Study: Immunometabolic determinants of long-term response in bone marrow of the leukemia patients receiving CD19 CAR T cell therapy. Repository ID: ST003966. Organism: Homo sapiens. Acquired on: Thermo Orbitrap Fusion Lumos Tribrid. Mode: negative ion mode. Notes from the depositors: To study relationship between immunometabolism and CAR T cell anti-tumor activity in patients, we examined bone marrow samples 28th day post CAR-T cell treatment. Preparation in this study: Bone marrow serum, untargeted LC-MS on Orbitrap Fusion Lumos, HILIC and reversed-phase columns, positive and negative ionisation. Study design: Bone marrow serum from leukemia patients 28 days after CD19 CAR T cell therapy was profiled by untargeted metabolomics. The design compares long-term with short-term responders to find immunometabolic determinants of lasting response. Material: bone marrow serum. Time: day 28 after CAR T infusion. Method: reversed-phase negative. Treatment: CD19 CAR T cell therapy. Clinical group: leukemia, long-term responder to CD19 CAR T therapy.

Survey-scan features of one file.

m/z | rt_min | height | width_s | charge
675.0465 | 12.87 | 8.3e5 | 7 | -
448.9868 | 12.87 | 7.6e5 | 37 | -
268.9852 | 12.87 | 7.3e5 | 78 | -
701.0230 | 12.87 | 7.1e5 | 10 | -
588.9937 | 12.87 | 6.4e5 | 15 | -
721.0316 | 12.87 | 5.9e5 | 22 | -
637.0348 | 12.87 | 5.9e5 | 8 | -
631.0420 | 12.87 | 5.7e5 | 11 | -
180.9895 | 12.87 | 5.7e5 | 55 | -
641.0459 | 12.87 | 5.4e5 | 8 | -
231.9317 | 12.87 | 5.2e5 | 43 | -
233.0042 | 12.87 | 4.9e5 | 89 | -
416.9808 | 12.87 | 4.9e5 | 38 | -
330.9825 | 12.87 | 4.8e5 | 4 | -
509.0438 | 12.87 | 4.7e5 | 4 | -
611.0138 | 12.87 | 4.5e5 | 6 | -
266.9881 | 12.87 | 4.3e5 | 8 | -
635.0165 | 12.88 | 1.2e6 | 12 | -
575.0157 | 12.88 | 1.2e6 | 32 | -
709.0343 | 12.88 | 1.2e6 | 7 | -
571.0030 | 12.88 | 1.1e6 | 22 | -
603.0098 | 12.88 | 1.1e6 | 13 | -
535.0022 | 12.88 | 1.1e6 | 22 | -
667.0229 | 12.88 | 1.1e6 | 10 | -
529.0121 | 12.88 | 1.1e6 | 32 | -
645.0203 | 12.88 | 1.0e6 | 17 | -
549.0183 | 12.88 | 1.0e6 | 29 | -
540.9931 | 12.88 | 9.8e5 | 18 | -
502.9959 | 12.88 | 9.8e5 | 29 | -
559.0034 | 12.88 | 9.5e5 | 23 | -
484.9874 | 12.88 | 9.5e5 | 23 | -
526.9969 | 12.88 | 9.4e5 | 25 | -
693.0367 | 12.88 | 9.4e5 | 21 | -
444.9934 | 12.88 | 9.3e5 | 35 | -
695.0177 | 12.88 | 8.6e5 | 11 | -
561.0187 | 12.88 | 8.4e5 | 25 | -
600.9936 | 12.88 | 7.9e5 | 8 | -
557.0061 | 12.88 | 7.2e5 | 33 | -
649.0322 | 12.88 | 7.2e5 | 28 | -
422.9898 | 12.88 | 7.0e5 | 26 | -
631.0036 | 12.88 | 6.9e5 | 13 | -
699.0294 | 12.88 | 6.9e5 | 11 | -
655.0246 | 12.88 | 6.6e5 | 10 | -
725.0410 | 12.88 | 6.6e5 | 23 | -
591.0288 | 12.88 | 6.4e5 | 28 | -
727.0240 | 12.88 | 6.3e5 | 20 | -
476.9802 | 12.88 | 6.0e5 | 8 | -
610.9966 | 12.88 | 5.7e5 | 11 | -
200.9980 | 12.88 | 5.3e5 | 39 | -
621.0001 | 12.88 | 5.0e5 | 5 | -
757.0436 | 12.88 | 4.4e5 | 5 | -
801.0401 | 12.88 | 4.2e5 | 6 | -
343.0203 | 12.88 | 4.2e5 | 11 | -
545.0055 | 12.89 | 1.3e6 | 24 | -
577.0322 | 12.89 | 1.1e6 | 29 | -
617.0257 | 12.89 | 1.1e6 | 20 | -
593.0065 | 12.89 | 1.1e6 | 11 | -
432.9929 | 12.89 | 1.0e6 | 41 | -
442.9961 | 12.89 | 9.4e5 | 36 | -
541.0131 | 12.89 | 9.3e5 | 32 | -
507.0087 | 12.89 | 9.1e5 | 30 | -
625.0132 | 12.89 | 8.8e5 | 20 | -
573.0196 | 12.89 | 8.8e5 | 25 | -
514.9963 | 12.89 | 8.7e5 | 29 | -
528.9933 | 12.89 | 8.6e5 | 25 | -
591.0101 | 12.89 | 8.5e5 | 12 | -
487.0023 | 12.89 | 8.4e5 | 33 | -
632.9997 | 12.89 | 8.3e5 | 11 | -
519.0088 | 12.89 | 7.9e5 | 39 | -
506.9901 | 12.89 | 7.7e5 | 25 | -
492.9933 | 12.89 | 7.7e5 | 27 | -
450.9837 | 12.89 | 7.0e5 | 11 | -
460.9870 | 12.89 | 7.0e5 | 29 | -
741.0395 | 12.89 | 6.5e5 | 10 | -
543.0284 | 12.89 | 6.5e5 | 29 | -
707.0160 | 12.89 | 6.4e5 | 14 | -
472.9866 | 12.89 | 6.4e5 | 9 | -
705.0217 | 12.89 | 6.3e5 | 21 | -
520.9864 | 12.89 | 6.0e5 | 17 | -
598.9970 | 12.89 | 6.0e5 | 12 | -
703.0410 | 12.89 | 5.7e5 | 11 | -
584.9988 | 12.89 | 5.6e5 | 16 | -
729.0174 | 12.89 | 5.6e5 | 7 | -
653.0072 | 12.89 | 5.4e5 | 8 | -
568.9863 | 12.89 | 5.2e5 | 13 | -
715.0376 | 12.89 | 4.9e5 | 16 | -
425.0245 | 12.89 | 4.7e5 | 6 | -
254.9868 | 12.89 | 4.6e5 | 9 | -
516.9935 | 12.90 | 1.2e6 | 22 | -
549.0000 | 12.90 | 1.2e6 | 25 | -
512.9991 | 12.90 | 1.1e6 | 25 | -
430.9960 | 12.90 | 1.1e6 | 55 | -
560.9995 | 12.90 | 1.0e6 | 19 | -
627.0298 | 12.90 | 9.5e5 | 23 | -
669.0177 | 12.90 | 9.4e5 | 8 | -
623.0170 | 12.90 | 9.0e5 | 11 | -
689.0259 | 12.90 | 8.1e5 | 12 | -
482.9900 | 12.90 | 7.7e5 | 31 | -
192.9894 | 12.90 | 7.3e5 | 56 | -
743.0322 | 12.90 | 7.0e5 | 12 | -
